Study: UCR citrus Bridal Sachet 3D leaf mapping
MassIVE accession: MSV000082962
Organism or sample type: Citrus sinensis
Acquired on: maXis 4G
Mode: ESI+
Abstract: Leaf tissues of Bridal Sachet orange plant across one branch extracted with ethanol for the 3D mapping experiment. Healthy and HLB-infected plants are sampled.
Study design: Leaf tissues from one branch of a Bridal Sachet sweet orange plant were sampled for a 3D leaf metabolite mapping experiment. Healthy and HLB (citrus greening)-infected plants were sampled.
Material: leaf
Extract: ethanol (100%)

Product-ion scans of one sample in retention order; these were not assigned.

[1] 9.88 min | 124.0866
m/z	I(rel)
122.9647	6
123.9594	9
124.0373	22
124.0882	100

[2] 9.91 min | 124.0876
m/z	I(rel)
122.9685	7
123.0944	5
123.9659	35
124.0413	14
124.0876	100

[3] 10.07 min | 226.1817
m/z	I(rel)
79.0564	12
95.0863	22
111.0827	9
116.0022	9
131.0321	13
134.0303	10
139.1576	10
153.9599	10
164.1518	9
173.1300	19
175.1470	9
176.1230	9
180.0172	10
185.0797	10
189.1299	9
193.9542	12
197.9489	10
203.1413	20
209.1511	15
212.1422	22
221.1464	18
226.1802	100

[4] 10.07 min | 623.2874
m/z	I(rel)
148.9775	6
446.1989	7
457.2378	6
460.2184	5
474.2159	6
475.2252	7
475.9833	6
476.2144	6
477.2264	19
493.2224	5
500.0229	5
500.2112	6
504.2528	5
531.2360	6
549.2741	5
550.2507	12
551.2552	9
559.2430	9
560.2457	7
577.2512	5
605.2701	15
623.2900	100

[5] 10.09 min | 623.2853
m/z	I(rel)
165.1623	74
204.9787	47
321.8743	58
366.0677	50
386.9458	61
417.1784	50
427.8114	79
433.2065	82
446.1758	66
457.2282	53
462.2264	89
475.2275	82
505.1490	53
531.2572	100
550.2673	89
551.2137	50
551.2567	100
559.2300	61
576.8383	58
601.3633	55
605.2844	87
620.9031	55

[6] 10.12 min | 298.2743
m/z	I(rel)
85.1075	9
95.0852	9
111.0850	14
135.1158	10
160.1461	7
188.1481	7
236.0749	7
239.2330	37
240.2342	7
257.2471	100
258.2241	9
258.2513	16
275.2523	34

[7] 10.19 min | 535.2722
m/z	I(rel)
323.1417	2
387.1753	2
389.1655	2
390.1813	3
403.1880	3
405.2129	6
406.2014	2
407.2057	2
417.2151	2
419.2252	5
433.2056	9
434.2140	2
434.2444	6
435.2582	5
436.2560	2
447.2190	11
448.2258	6
459.2205	2
461.2421	2
506.2285	2
507.2735	4
535.2708	100

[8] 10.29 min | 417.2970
m/z	I(rel)
121.0505	5
168.0401	5
358.8255	10
399.2872	33
400.2906	24
415.2535	8
417.2965	100

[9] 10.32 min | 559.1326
m/z	I(rel)
117.0333	1
207.9939	2
223.0693	2
225.0474	1
251.2989	2
288.0066	1
293.2050	1
351.9715	1
352.2242	1
356.0735	1
371.1019	1
373.0994	5
374.0977	2
375.0865	1
403.2267	1
410.4853	1
410.9576	1
498.2188	1
516.0835	1
535.4964	2
556.1688	1
559.1321	100

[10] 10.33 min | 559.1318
m/z	I(rel)
223.0611	2
224.0701	1
225.0632	2
228.9970	1
298.0764	1
300.0700	1
301.0612	1
355.0670	1
357.0171	1
357.0616	1
372.0999	2
373.1030	2
374.1069	1
375.0904	1
387.2231	1
532.8256	1
547.3813	1
547.9935	1
554.9711	1
555.5942	1
557.3729	1
559.1329	100

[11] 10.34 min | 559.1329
m/z	I(rel)
80.9533	1
189.1123	1
223.0669	1
224.0659	2
224.9968	1
226.0384	1
279.9109	1
299.0744	1
301.1130	1
356.9806	1
357.0585	1
371.1170	1
372.1118	3
373.0995	3
411.2950	1
439.1886	1
474.2362	1
501.3441	1
542.0916	1
545.3651	1
547.1194	1
559.1320	100

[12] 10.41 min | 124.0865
m/z	I(rel)
123.0891	10
123.9645	15
124.0363	20
124.0878	100

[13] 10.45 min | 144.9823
m/z	I(rel)
121.9662	100
123.9655	12
127.1098	5
131.9648	15
133.9561	8
134.0131	5
144.9838	70

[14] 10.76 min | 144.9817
m/z	I(rel)
85.0370	5
104.0478	4
121.9671	84
123.9677	5
131.9617	27
144.9809	100

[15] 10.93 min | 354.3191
m/z	I(rel)
75.0273	18
77.0058	8
90.0441	7
103.0570	8
118.0805	8
149.1049	8
184.8904	7
189.0002	10
197.9443	6
227.8877	9
243.1389	6
274.9294	5
285.2889	8
313.2559	6
313.2909	30
331.2968	36
332.2941	12
339.2246	6
349.3104	11
350.1868	5
354.3163	100

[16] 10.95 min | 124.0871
m/z	I(rel)
123.0728	4
123.0939	3
123.9642	27
124.0361	16
124.0859	100

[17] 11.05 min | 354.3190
m/z	I(rel)
99.0641	9
147.0965	11
152.9503	6
168.0372	17
173.9885	8
184.8923	11
203.9844	6
225.1336	9
233.7628	7
235.1299	9
271.2480	7
283.2447	6
291.1874	8
313.2950	10
314.0222	7
324.9990	11
331.2452	7
331.3000	85
331.3450	6
331.7268	13
332.2992	34
354.3193	100

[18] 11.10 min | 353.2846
m/z	I(rel)
147.9972	9
195.0612	7
285.2694	5
294.9865	8
295.2793	5
305.9778	7
313.2984	8
331.3013	16
332.3014	9
351.1873	11
353.2842	100

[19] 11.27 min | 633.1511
m/z	I(rel)
167.0538	1
223.0684	1
224.0766	1
225.0413	1
285.0113	2
300.0822	1
355.0737	1
356.0793	1
357.0655	2
360.0327	1
371.1010	3
372.0976	2
373.0985	2
374.0994	2
376.0913	1
445.1183	1
446.1158	2
447.1083	1
448.1107	1
628.2026	1
629.1964	1
633.1510	100

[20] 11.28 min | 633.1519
m/z	I(rel)
117.0343	2
161.1310	2
207.0332	2
210.0133	2
223.0626	2
225.0448	1
268.0041	2
269.0052	2
285.0142	2
299.0784	2
357.0735	2
360.2390	2
361.0340	2
372.1027	3
373.0887	4
375.0888	2
412.0991	2
438.7711	1
541.4102	1
594.1718	1
619.3953	2
633.1505	100

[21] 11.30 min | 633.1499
m/z	I(rel)
173.9893	2
185.9046	4
208.0302	2
215.9971	3
225.0406	2
297.0837	4
299.0583	2
327.8554	3
331.1913	2
362.0316	4
404.9216	3
438.1563	2
528.8138	2
590.1815	3
590.9521	3
591.5732	3
631.4458	2
631.5556	2
633.1490	100

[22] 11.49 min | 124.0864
m/z	I(rel)
116.9675	2
124.0867	100

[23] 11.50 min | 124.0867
m/z	I(rel)
123.0914	10
123.9646	45
124.0372	18
124.0874	100

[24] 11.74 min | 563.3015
m/z	I(rel)
281.2927	1
282.2775	4
309.3312	1
310.3094	6
327.3380	1
390.1817	2
391.1869	2
405.2025	2
419.2233	4
420.2252	2
433.2336	3
434.2517	2
435.2535	2
436.2521	1
447.2174	7
448.2087	2
461.2362	2
517.2639	2
535.2702	3
535.3157	3
536.3146	1
563.3016	100

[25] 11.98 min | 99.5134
m/z	I(rel)
99.5145	100

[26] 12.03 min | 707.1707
m/z	I(rel)
189.0462	4
216.9167	2
223.9308	2
225.0406	3
229.0282	2
269.0101	3
286.0178	2
287.0215	3
288.0000	4
299.0604	5
356.0883	2
372.1159	6
431.0834	7
447.1169	4
449.1102	2
449.1423	5
493.6972	2
533.9087	3
647.4840	3
693.5508	3
702.0015	2
707.1661	100

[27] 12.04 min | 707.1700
m/z	I(rel)
167.0546	2
223.0658	2
225.0409	2
285.0042	1
287.0017	2
299.0660	3
324.9846	1
341.0112	1
356.0651	2
359.0302	2
360.0156	1
371.1086	2
372.1010	4
373.0991	2
431.0871	3
504.6829	2
691.5939	1
692.2004	1
704.2151	1
705.2278	1
705.5803	1
707.1675	100

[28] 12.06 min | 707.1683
m/z	I(rel)
93.0644	1
223.0611	1
225.0397	1
267.1669	1
285.0382	1
287.0059	1
298.0866	1
299.0629	1
356.0713	1
360.0269	1
371.1064	3
372.0951	1
373.1091	3
374.0940	2
375.1000	1
432.0936	1
445.1216	1
447.1151	3
448.1193	1
449.1094	1
578.0811	1
707.1696	100

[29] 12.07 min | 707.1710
m/z	I(rel)
87.0427	1
225.0454	2
266.9972	1
356.0756	1
357.9531	1
363.0303	1
368.9169	1
371.0892	2
371.1066	2
372.0976	2
373.0961	3
418.2444	1
431.0938	2
441.2909	3
445.1173	1
447.1248	3
503.6704	1
622.0583	1
646.5696	1
703.3303	1
704.2026	1
707.1680	100

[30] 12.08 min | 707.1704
m/z	I(rel)
125.1003	3
166.1319	4
193.9995	4
197.0786	5
260.1702	4
315.1855	4
348.9816	5
375.1065	3
444.0000	4
445.1040	4
446.1265	5
478.8237	5
550.8542	5
579.9993	4
587.4639	3
603.0396	3
603.7202	3
664.0881	3
669.1760	5
692.4813	5
703.6645	5
707.1725	100

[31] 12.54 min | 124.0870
m/z	I(rel)
121.9657	1
124.0875	100

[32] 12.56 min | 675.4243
m/z	I(rel)
81.0707	7
121.0137	4
123.0531	7
263.0079	5
285.8138	7
333.1995	4
374.3175	5
376.8130	5
395.0328	8
418.8066	7
502.9832	5
552.9724	4
631.4115	6
654.4529	5
671.5732	7
673.0170	5
673.2487	6
673.4998	4
675.4227	100

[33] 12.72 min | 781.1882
m/z	I(rel)
167.0561	2
195.0178	1
224.0603	2
265.0099	2
285.0114	3
299.0590	4
300.0657	3
301.0585	3
355.0688	3
356.0696	3
357.0642	1
372.1108	2
373.0954	4
374.0921	1
447.1154	2
505.0980	2
521.1550	2
693.9859	3
736.0352	3
777.2506	2
779.5178	2
781.1913	100

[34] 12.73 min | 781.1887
m/z	I(rel)
225.0415	2
284.8130	1
286.0100	1
299.0620	2
300.0652	3
301.0641	2
355.0687	6
356.0698	3
360.0305	2
371.1022	4
372.1053	3
373.0971	5
374.1002	2
429.0874	2
431.0843	2
445.1191	2
446.1248	2
447.1150	2
520.1443	1
693.9954	2
779.4955	1
781.1876	100

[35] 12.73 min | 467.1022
m/z	I(rel)
223.0716	2
233.0662	1
236.0073	2
253.9125	1
283.7757	2
330.0105	2
330.1701	2
342.0533	2
344.9781	1
382.9643	2
421.3534	1
431.0885	2
447.1147	2
467.1037	100

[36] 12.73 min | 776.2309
m/z	I(rel)
149.0453	18
223.0594	21
225.0413	42
266.9965	11
273.9204	10
281.0531	15
283.0453	11
285.0098	39
299.0623	56
300.0627	13
355.0652	39
356.0747	10
357.0900	14
359.0280	36
360.0327	16
371.1000	100
372.1019	13
390.1168	10
429.1009	17
445.1244	25
446.1308	11
447.1149	24

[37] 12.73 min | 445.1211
m/z	I(rel)
147.0650	28
149.0435	42
225.0439	65
227.0387	8
229.0141	13
239.0977	18
285.0135	13
299.0676	14
300.0732	15
324.9796	12
342.9904	23
343.0252	9
343.9900	9
344.0284	10
359.0278	100
360.0285	45
361.0262	15
429.0786	13
430.0938	18
431.0925	26
443.3381	23
445.1234	37

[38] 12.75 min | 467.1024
m/z	I(rel)
215.9969	1
271.1233	1
431.0779	1
447.1210	1
447.1394	1
448.1337	1
465.1689	1
467.1019	100

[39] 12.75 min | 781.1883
m/z	I(rel)
167.0547	3
224.0495	3
225.0454	7
285.0075	3
286.0392	3
299.0216	4
299.0719	4
301.0579	4
356.0593	5
357.0622	4
358.0757	3
359.0286	5
371.1042	7
373.1055	9
430.0912	4
440.0016	4
506.0938	4
693.9843	13
694.0771	5
711.3068	3
736.0361	6
781.1857	100

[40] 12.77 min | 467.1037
m/z	I(rel)
93.0577	9
126.0655	10
173.9882	10
180.8683	9
236.0092	11
246.0028	9
253.9552	6
298.0684	8
349.2398	9
352.8072	6
364.9961	8
367.2799	10
396.9543	6
431.2329	8
444.9928	9
464.0791	7
467.1039	100

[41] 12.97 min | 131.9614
m/z	I(rel)
116.9688	5
117.9545	6
121.0280	25
121.9660	100
131.9579	8

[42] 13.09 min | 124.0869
m/z	I(rel)
83.0590	2
124.0864	100

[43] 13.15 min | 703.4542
m/z	I(rel)
109.1042	4
130.0574	3
144.0918	4
223.9234	3
241.9440	4
262.0889	4
268.0657	4
455.2527	3
474.7438	2
532.8672	4
535.2823	3
579.9671	3
584.4700	2
587.5538	3
658.9559	3
683.4507	2
684.4810	3
699.9252	6
700.5403	2
701.4636	3
703.4590	100

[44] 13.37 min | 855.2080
m/z	I(rel)
225.0377	4
285.0096	5
297.0870	5
299.0621	10
300.0568	7
302.0666	4
355.0735	5
356.0742	9
357.0662	7
359.0314	4
360.0293	8
371.1023	28
372.1053	18
373.1013	9
431.0803	5
445.1223	12
446.1234	11
447.1198	10
521.1432	4
852.2584	5
853.2476	4
855.2070	100

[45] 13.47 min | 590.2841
m/z	I(rel)
170.8725	7
239.1685	8
255.1212	7
274.9175	7
317.0356	25
319.0296	10
333.0714	7
345.0657	9
364.9271	10
493.1960	13
517.1926	9
528.7252	11
533.2263	19
534.2224	11
536.2224	13
549.2029	14
549.2569	100
550.2545	42
551.2537	54
552.2598	12
567.2302	9
587.5447	17

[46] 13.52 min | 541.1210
m/z	I(rel)
149.0454	2
167.0501	1
168.0579	1
223.0680	1
299.0629	3
300.0627	3
301.0639	3
344.9810	1
361.0362	1
417.0407	1
504.1177	1
505.1039	3
506.1029	2
507.1154	1
520.1447	1
521.1391	3
522.1417	2
536.1638	3
537.1689	4
538.1636	5
539.1616	4
541.1215	100

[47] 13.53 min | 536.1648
m/z	I(rel)
147.0650	6
149.0450	11
167.0576	20
225.0431	13
239.0927	8
266.9984	7
281.0489	15
282.0499	8
283.0292	12
299.0618	100
300.0617	29
301.0578	12
344.9809	14
345.9827	6
360.0251	7
415.0354	11
416.0397	10
503.1110	23
519.1364	20
520.1459	10
521.1418	14
536.1672	22

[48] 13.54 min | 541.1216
m/z	I(rel)
151.0418	2
167.0561	3
191.9168	1
225.0631	1
285.0283	1
300.0578	1
301.0567	5
302.0599	2
400.9686	1
415.0242	1
417.0229	3
505.1067	5
506.1057	5
519.1426	4
521.1382	6
522.1367	4
523.1151	2
536.1640	3
537.1699	4
538.1708	9
539.1559	8
541.1215	100

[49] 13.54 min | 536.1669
m/z	I(rel)
149.0454	23
165.0822	10
167.0541	18
223.0660	10
225.0442	13
266.9989	14
280.8722	8
281.0506	14
298.9324	9
299.0628	100
300.0602	19
301.0659	10
334.8085	8
344.9791	14
359.0262	19
415.0278	20
503.1029	37
504.1197	18
505.0803	8
507.1284	11
519.1391	44
536.1667	24

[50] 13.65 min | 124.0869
m/z	I(rel)
107.0604	4
124.0870	100

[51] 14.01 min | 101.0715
m/z	I(rel)
98.0061	16
101.0706	100

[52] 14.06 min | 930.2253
m/z	I(rel)
225.0440	25
227.0398	7
237.9846	7
239.0899	8
286.0146	7
287.0059	11
289.0188	8
299.0106	7
299.0604	14
300.0605	10
301.0651	6
353.8959	7
356.0655	8
357.0676	11
359.0314	10
360.0287	14
371.1019	14
372.0948	12
373.0888	7
445.1209	17
447.1132	10
930.2218	100

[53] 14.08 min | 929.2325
m/z	I(rel)
190.9057	10
227.0993	12
250.9673	13
282.0360	13
286.0117	22
298.0830	11
299.0642	33
301.0506	12
355.0576	19
356.0680	24
359.0376	15
360.0364	11
371.1462	11
372.1102	17
378.1377	10
397.1772	13
409.8586	10
446.1250	21
447.1314	15
492.9014	13
890.2062	13
929.2308	100

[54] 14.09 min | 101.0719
m/z	I(rel)
98.0079	24
101.0710	100

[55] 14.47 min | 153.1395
m/z	I(rel)
93.0428	7
153.1369	100

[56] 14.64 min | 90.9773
m/z	I(rel)
78.9950	69
83.9969	38
88.0049	51
89.0041	100

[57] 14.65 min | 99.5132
m/z	I(rel)
88.0048	44
89.0003	8
93.0031	5
97.0105	100
98.0094	46

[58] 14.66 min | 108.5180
m/z	I(rel)
77.9451	6
80.9413	5
87.0073	8
88.0057	19
91.9402	4
92.9608	6
96.0072	17
97.0098	19
98.0131	100
106.0159	16
107.0178	19

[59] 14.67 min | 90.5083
m/z	I(rel)
79.0016	26
79.9979	6
86.9421	5
87.0044	5
88.0055	100
89.0043	34

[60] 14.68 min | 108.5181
m/z	I(rel)
85.0064	5
87.0061	7
96.0096	7
97.0146	8
98.0148	100
98.9498	5

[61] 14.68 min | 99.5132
m/z	I(rel)
88.0062	26
97.0105	100
98.0084	21

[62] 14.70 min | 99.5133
m/z	I(rel)
87.0078	7
88.0049	16
88.0233	11
96.0105	20
97.0109	100
97.0285	17
98.0095	25

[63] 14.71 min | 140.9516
m/z	I(rel)
84.9587	5
96.9686	3
98.9782	5
99.0925	5
103.9531	4
111.9449	6
116.9733	9
117.9614	4
118.9655	15
126.9294	4
128.9506	4
129.9664	7
131.9501	5
134.9927	3
140.9513	100
